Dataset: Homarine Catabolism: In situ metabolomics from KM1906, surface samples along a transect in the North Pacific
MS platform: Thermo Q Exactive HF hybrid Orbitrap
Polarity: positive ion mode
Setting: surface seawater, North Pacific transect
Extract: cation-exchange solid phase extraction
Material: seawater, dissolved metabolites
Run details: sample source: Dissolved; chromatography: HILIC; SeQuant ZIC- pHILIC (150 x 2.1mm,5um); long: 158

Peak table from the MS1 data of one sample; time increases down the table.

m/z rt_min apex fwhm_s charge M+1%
84.058 5.53 3.6e4 6 - -
116.053 5.53 2.9e4 51 - -
552.871 5.53 2.2e4 12 - -
124.021 5.53 1.8e4 8 - -
105.045 5.55 3.4e4 6 - -
144.087 5.55 3.0e4 8 - -
139.059 5.55 2.2e4 10 - -
134.090 5.56 7.5e4 33 - -
166.080 5.56 2.5e4 22 - -
174.113 5.56 2.2e4 9 - -
108.081 5.56 1.7e4 6 - -
226.160 5.58 5.7e4 28 - -
708.512 5.58 4.5e4 54 - -
140.986 5.58 2.3e4 14 - -
243.207 5.58 2.0e4 7 - -
104.037 5.58 1.8e4 5 - -
141.510 5.59 4.4e4 11 - -
96.077 5.59 4.1e4 28 - -
384.359 5.59 3.8e4 94 - -
186.953 5.59 3.1e4 7 - -
114.105 5.59 2.7e4 15 - -
208.170 5.61 2.6e4 25 - -
187.126 5.62 3.2e4 57 - -
68.050 5.62 3.0e4 18 - -
84.058 5.62 2.0e4 4 - -
227.287 5.64 3.0e4 26 - -
140.950 5.64 1.9e4 9 - -
109.102 5.65 2.9e4 11 - -
360.181 5.65 2.8e4 70 - -
388.212 5.65 2.7e4 64 - -
243.055 5.67 4.1e4 30 - -
288.113 5.67 2.9e4 13 - -
78.035 5.67 2.7e4 30 - -
318.028 5.68 3.7e4 52 - -
71.069 5.68 3.2e4 44 - -
478.865 5.68 2.6e4 8 - -
91.051 5.68 2.4e4 16 - -
119.061 5.70 6.4e4 31 - -
200.133 5.70 5.5e4 28 - -
95.086 5.72 2.7e4 78 - -
213.160 5.72 2.2e4 8 - -
129.103 5.72 2.0e4 4 - -
289.249 5.73 3.2e4 93 - -
264.160 5.73 2.1e4 23 - -
149.060 5.75 2.7e4 10 - -
124.045 5.75 2.2e4 26 - -
79.042 5.75 1.9e4 6 - -
141.197 5.76 2.7e4 13 - -
126.128 5.76 2.0e4 13 - -
140.950 5.76 1.8e4 5 - -
302.305 5.78 3.1e4 8 - -
198.128 5.78 2.2e4 55 - -
141.510 5.79 3.9e4 11 - -
66.035 5.79 3.2e4 14 - -
180.096 5.79 2.4e4 6 - -
343.154 5.79 1.9e4 5 - -
105.045 5.81 4.3e4 59 - -
89.060 5.81 1.5e4 8 - -
91.030 5.82 6.7e4 234 - -
199.169 5.82 3.2e4 21 - -
65.027 5.82 1.7e4 9 - -
127.050 5.84 4.8e4 64 - -
100.040 5.84 1.8e4 11 - -
99.092 5.85 3.3e4 6 - -
191.164 5.85 2.7e4 10 - -
355.935 5.85 2.2e4 67 - -
125.082 5.87 2.2e4 19 - -
213.094 5.87 1.8e4 15 - -
369.135 5.88 7.8e4 18 - -
85.052 5.88 6.9e4 7 - -
69.045 5.88 6.5e4 16 - -
107.061 5.88 5.9e4 13 - -
144.081 5.88 5.0e4 4 - -
106.066 5.88 4.0e4 9 - -
70.041 5.88 3.5e4 13 - -
136.062 5.88 3.2e4 11 - -
183.169 5.88 2.1e4 74 - -
482.406 5.88 2.1e4 5 - -
371.327 5.88 1.9e4 5 - -
97.040 5.90 8.3e4 18 - -
96.056 5.90 7.9e4 8 - -
94.066 5.90 7.2e4 96 - -
120.056 5.90 6.6e4 12 - -
123.056 5.90 5.7e4 6 - -
86.097 5.90 4.6e4 14 - -
84.057 5.90 4.5e4 9 - -
97.051 5.90 3.5e4 12 - -
199.054 5.90 2.9e4 21 - -
356.280 5.90 2.3e4 21 - -
84.081 5.90 2.3e4 19 - -
134.097 5.90 2.2e4 7 - -
136.076 5.90 2.0e4 22 - -
105.070 5.90 2.0e4 10 - -
297.041 5.90 1.9e4 17 - -
180.982 5.90 1.8e4 7 - -
121.051 5.90 1.6e4 7 - -
118.123 5.92 6.4e4 28 - -
126.055 5.92 3.4e4 10 - -
186.185 5.92 2.8e4 34 - -
149.060 5.92 2.7e4 29 - -
219.048 5.92 2.5e4 25 - -
398.374 5.92 2.2e4 17 - -
120.081 5.92 2.2e4 23 - -
121.072 5.92 2.2e4 6 - -
160.133 5.92 2.1e4 19 - -
126.075 5.92 2.1e4 10 - -
110.060 5.92 1.7e4 12 - -
261.144 5.92 1.6e4 7 - -
312.229 5.93 3.0e4 44 - -
117.103 5.93 2.8e4 22 - -
124.040 5.93 2.6e4 19 - -
73.040 5.93 2.2e4 15 - -
339.088 5.93 2.2e4 37 - -
416.374 5.93 2.1e4 14 - -
382.130 5.93 1.9e4 26 - -
284.295 5.93 1.9e4 8 - -
401.888 5.93 1.8e4 4 - -
170.118 5.93 1.6e4 5 - -
115.087 5.95 2.0e4 9 - -
230.085 5.95 1.9e4 37 - -
268.155 5.95 1.9e4 19 - -
149.014 5.95 1.7e4 31 - -
101.079 5.95 1.7e4 32 - -
108.045 5.96 2.7e4 22 - -
163.050 5.96 2.7e4 21 - -
166.086 5.96 2.1e4 49 - -
155.107 5.96 2.1e4 12 - -
358.234 5.96 2.0e4 19 - -
425.267 5.96 2.0e4 53 - -
199.144 5.96 1.7e4 7 - -
226.180 5.98 6.9e4 129 - -
167.107 5.98 1.9e4 18 - -
251.985 5.98 1.8e4 71 - -
156.102 5.98 1.6e4 60 - -
127.087 5.99 3.1e4 70 - -
493.327 5.99 3.1e4 14 - -
388.212 5.99 2.6e4 19 - -
360.181 5.99 2.5e4 50 - -
278.212 5.99 1.9e4 7 - -
343.154 5.99 1.9e4 33 - -
129.139 5.99 1.9e4 21 - -
127.125 5.99 1.8e4 10 - -
133.064 5.99 1.7e4 11 - -
222.113 5.99 1.6e4 11 - -
460.270 5.99 1.6e4 16 - -
258.279 5.99 1.5e4 18 - -
195.027 6.01 5.6e4 33 - -
244.264 6.01 3.0e4 77 - -
709.515 6.01 2.4e4 5 - -
114.067 6.02 2.8e4 20 - -
131.163 6.02 2.4e4 31 - -
113.079 6.02 2.0e4 49 - -
382.877 6.02 1.9e4 50 - -
142.004 6.02 1.7e4 69 - -
175.140 6.02 1.6e4 29 - -
117.111 6.04 2.5e4 49 - -
334.310 6.04 1.8e4 19 - -
211.200 6.04 1.7e4 6 - -
102.067 6.06 3.7e4 26 - -
447.347 6.06 1.9e4 7 - -
104.037 6.06 1.5e4 33 - -
306.181 6.06 1.5e4 5 - -
169.122 6.07 1.7e4 35 - -
173.130 6.09 2.2e4 31 - -
170.154 6.09 1.8e4 54 - -
170.118 6.09 1.6e4 9 - -
124.112 6.09 1.5e4 14 - -
183.149 6.10 2.3e4 73 - -
127.125 6.10 1.9e4 15 - -
552.871 6.10 1.7e4 8 - -
105.034 6.10 1.7e4 25 - -
126.055 6.12 3.1e4 9 - -
230.175 6.12 1.9e4 64 - -
200.128 6.12 1.6e4 35 - -
158.097 6.12 1.6e4 36 - -
104.107 6.14 1.5e4 7 - -
259.170 6.17 1.5e4 10 - -
140.959 6.18 3.9e4 37 - -
313.176 6.18 2.5e4 72 - -
399.395 6.18 1.7e4 13 - -
133.064 6.18 1.6e4 36 - -
241.004 6.21 1.5e4 9 - -
275.277 6.21 1.5e4 19 - -
432.238 6.21 1.4e4 16 - -
65.027 6.23 1.6e4 36 - -
338.056 6.24 1.5e4 24 - -
680.481 6.26 2.4e4 44 - -
537.167 6.26 1.6e4 17 - -
240.919 6.26 1.5e4 13 - -
126.055 6.28 2.5e4 20 - -
243.207 6.28 2.2e4 67 - -
475.298 6.28 1.9e4 70 - -
371.327 6.28 1.8e4 14 - -
181.122 6.28 1.7e4 21 - -
180.952 6.28 1.5e4 12 - -
460.270 6.29 1.7e4 9 - -
216.160 6.31 1.5e4 36 - -
234.134 6.31 1.5e4 12 - -
196.081 6.32 1.5e4 24 - -
82.066 6.34 1.7e4 10 - -
304.248 6.34 1.5e4 8 - -
244.191 6.35 4.7e4 91 - -
428.276 6.35 1.9e4 49 - -
202.144 6.38 1.8e4 26 - -
709.515 6.38 1.5e4 21 - -
302.306 6.38 1.5e4 25 - -
137.107 6.41 2.4e4 14 - -
209.013 6.41 2.1e4 70 - -
146.081 6.41 1.8e4 35 - -
288.113 6.43 1.9e4 70 - -
276.157 6.43 1.5e4 24 - -
255.075 6.43 1.5e4 9 - -
126.092 6.43 1.5e4 6 - -
275.175 6.45 1.5e4 30 - -
416.374 6.46 1.7e4 47 - -
334.311 6.46 1.5e4 21 - -
183.161 6.48 2.7e4 58 - -
168.946 6.48 2.3e4 29 - -
318.300 6.48 1.8e4 60 - -
182.118 6.48 1.5e4 20 - -
358.234 6.48 1.5e4 13 - -
188.032 6.49 3.1e4 33 - -
401.888 6.49 1.8e4 44 - -
198.113 6.49 1.6e4 25 - -
222.113 6.49 1.5e4 14 - -
168.123 6.49 1.5e4 15 - -
552.871 6.51 1.9e4 21 - -
124.040 6.51 1.7e4 11 - -
211.108 6.52 6.5e4 35 - -
125.090 6.52 5.6e4 144 - -
251.223 6.52 1.8e4 50 - -
209.154 6.52 1.8e4 17 - -
178.107 6.52 1.5e4 11 - -
240.232 6.52 1.5e4 41 - -
193.134 6.54 2.8e4 33 - -
447.347 6.54 1.7e4 21 - -
469.939 6.54 1.4e4 10 - -
126.055 6.55 2.1e4 7 - -
322.910 6.55 1.9e4 27 - -
78.956 6.55 1.6e4 25 - -
226.108 6.55 1.5e4 7 - -
225.033 6.57 4.5e4 24 - -
315.301 6.57 4.0e4 120 - -
146.051 6.57 2.9e4 30 - -
399.891 6.57 1.7e4 33 - -
230.916 6.57 1.7e4 22 - -
258.280 6.57 1.5e4 29 - -
128.071 6.57 1.5e4 27 - -
137.046 6.59 3.2e4 31 - -
288.253 6.59 1.5e4 11 - -
80.948 6.60 1.6e4 17 - -
154.123 6.60 1.5e4 13 - -
168.066 6.60 1.4e4 10 - -
166.975 6.62 1.7e4 48 - -
214.984 6.65 2.1e4 47 - -
95.019 6.65 2.0e4 29 - -
166.050 6.66 7.3e4 39 - -
371.327 6.66 1.9e4 16 - -
216.067 6.68 2.1e4 65 - -
211.200 6.68 1.6e4 22 - -
188.092 6.68 1.6e4 32 - -
96.056 6.70 8.1e4 8 - -
85.051 6.70 6.9e4 7 - -
261.121 6.70 6.5e4 139 - -
120.056 6.70 6.5e4 10 - -
107.061 6.70 6.4e4 10 - -
84.056 6.70 3.8e4 10 - -
148.039 6.70 3.5e4 25 - -
144.081 6.70 2.9e4 6 - -
120.081 6.70 2.7e4 10 - -
316.285 6.70 2.1e4 30 - -
153.077 6.70 1.9e4 61 - -
140.082 6.70 1.8e4 34 - -
199.049 6.70 1.7e4 68 - -
98.061 6.70 1.7e4 27 - -
101.060 6.70 1.6e4 15 - -
105.070 6.70 1.5e4 24 - -
96.045 6.71 8.3e4 17 - -
117.049 6.71 7.5e4 4 - -
69.045 6.71 4.8e4 12 - -
123.056 6.71 4.6e4 13 - -
111.067 6.71 3.9e4 9 - -
84.058 6.71 3.1e4 65 - -
113.071 6.71 2.5e4 26 - -
97.051 6.71 2.3e4 4 - -
121.051 6.71 2.3e4 7 - -
73.040 6.71 2.1e4 26 - -
136.062 6.71 2.0e4 17 - -
134.097 6.71 1.9e4 8 - -
122.072 6.71 1.6e4 43 - -
171.088 6.71 1.5e4 13 - -
84.045 6.71 1.5e4 31 - -
110.072 6.73 4.7e4 20 - -
126.075 6.73 2.0e4 66 - -
142.086 6.73 1.9e4 40 - -
136.076 6.73 1.7e4 16 - -
300.885 6.73 1.7e4 38 - -
122.060 6.73 1.6e4 18 - -
226.053 6.74 3.7e4 28 - -
133.097 6.74 3.1e4 27 - -
195.122 6.74 2.3e4 81 - -
181.015 6.74 1.9e4 52 - -
108.045 6.74 1.6e4 22 - -
72.045 6.74 1.5e4 7 - -
132.066 6.76 2.2e4 30 - -
239.095 6.76 2.1e4 26 - -
115.087 6.76 1.7e4 23 - -
181.122 6.76 1.5e4 11 - -
158.097 6.77 1.7e4 17 - -
104.107 6.77 1.6e4 29 - -
150.128 6.77 1.5e4 10 - -
273.254 6.79 2.5e4 70 - -
228.123 6.79 2.3e4 34 - -
316.285 6.79 2.3e4 11 - -
242.223 6.79 2.0e4 58 - -
117.066 6.79 1.8e4 44 - -
432.239 6.79 1.7e4 24 - -
244.118 6.79 1.5e4 7 - -
102.067 6.79 1.4e4 12 - -
180.102 6.82 1.5e4 34 - -
261.144 6.82 1.5e4 19 - -
269.057 6.83 5.8e4 25 - -
457.069 6.83 4.4e4 27 - -
492.049 6.83 2.0e4 19 - -
146.081 6.83 1.6e4 11 - -
140.034 6.83 1.5e4 17 - -
144.102 6.85 4.0e4 24 - -
133.105 6.85 2.3e4 39 - -
180.982 6.85 1.7e4 16 - -
216.095 6.87 4.0e4 34 - -
226.108 6.87 1.7e4 17 - -
145.170 6.87 1.5e4 9 - -
143.118 6.87 1.5e4 15 - -
185.117 6.87 1.4e4 12 - -
118.052 6.90 8.2e4 8 - -
120.093 6.90 6.8e4 18 - -
104.037 6.90 1.7e4 8 - -
160.097 6.90 1.6e4 43 - -
306.181 6.90 1.5e4 8 - -
285.973 6.91 4.5e4 24 - -
468.973 6.91 3.7e4 17 - -
114.055 6.91 3.3e4 32 - -
208.118 6.91 2.9e4 22 - -
330.264 6.91 2.1e4 55 - -
126.092 6.91 2.0e4 22 - -
261.955 6.91 1.9e4 21 - -
601.898 6.91 1.9e4 12 - -
523.920 6.91 1.5e4 5 - -
119.087 6.93 3.2e4 27 - -
438.379 6.93 2.1e4 66 - -
182.118 6.93 1.8e4 10 - -
139.050 6.94 8.2e4 30 - -
197.154 6.94 1.7e4 13 - -
246.243 6.94 1.5e4 12 - -
154.050 6.96 3.6e4 43 - -
91.051 6.96 2.5e4 35 - -
150.128 6.96 1.5e4 7 - -
249.185 6.96 1.5e4 17 - -
120.093 6.97 7.6e4 6 - -
167.005 6.99 2.4e4 26 - -
181.122 6.99 1.5e4 13 - -
162.113 7.00 3.3e4 30 - -
179.064 7.00 2.1e4 33 - -
99.038 7.00 2.1e4 18 - -
180.066 7.00 2.0e4 37 - -
351.945 7.00 1.9e4 19 - -
155.107 7.00 1.6e4 18 - -
229.073 7.02 3.4e4 90 - -
152.071 7.02 2.6e4 36 - -
108.081 7.02 2.4e4 51 - -
167.107 7.02 1.9e4 46 - -
216.123 7.02 1.7e4 18 - -
154.086 7.04 2.4e4 43 - -
330.959 7.04 1.7e4 21 - -
216.160 7.04 1.5e4 26 - -
159.031 7.05 3.1e4 49 - -
230.085 7.05 2.0e4 36 - -
469.939 7.05 1.9e4 8 - -
182.027 7.05 1.6e4 8 - -
213.160 7.07 2.7e4 62 - -
132.121 7.07 1.9e4 70 - -
112.051 7.08 7.2e4 35 - -
155.090 7.08 2.8e4 23 - -
157.097 7.08 2.4e4 16 - -
208.097 7.08 2.0e4 16 - -
78.956 7.08 1.7e4 5 - -
88.022 7.08 1.6e4 21 - -
116.045 7.08 1.5e4 13 - -
98.091 7.10 3.0e4 33 - -
145.097 7.10 2.0e4 18 - -
222.112 7.10 1.7e4 6 - -
100.040 7.11 1.9e4 71 - -
199.054 7.14 2.8e4 19 - -
99.025 7.14 1.8e4 19 - -
124.112 7.14 1.6e4 16 - -
148.035 7.16 3.0e4 17 - -
126.066 7.16 2.6e4 32 - -
63.064 7.16 2.3e4 15 - -
243.207 7.16 1.7e4 14 - -
198.149 7.17 3.0e4 22 - -
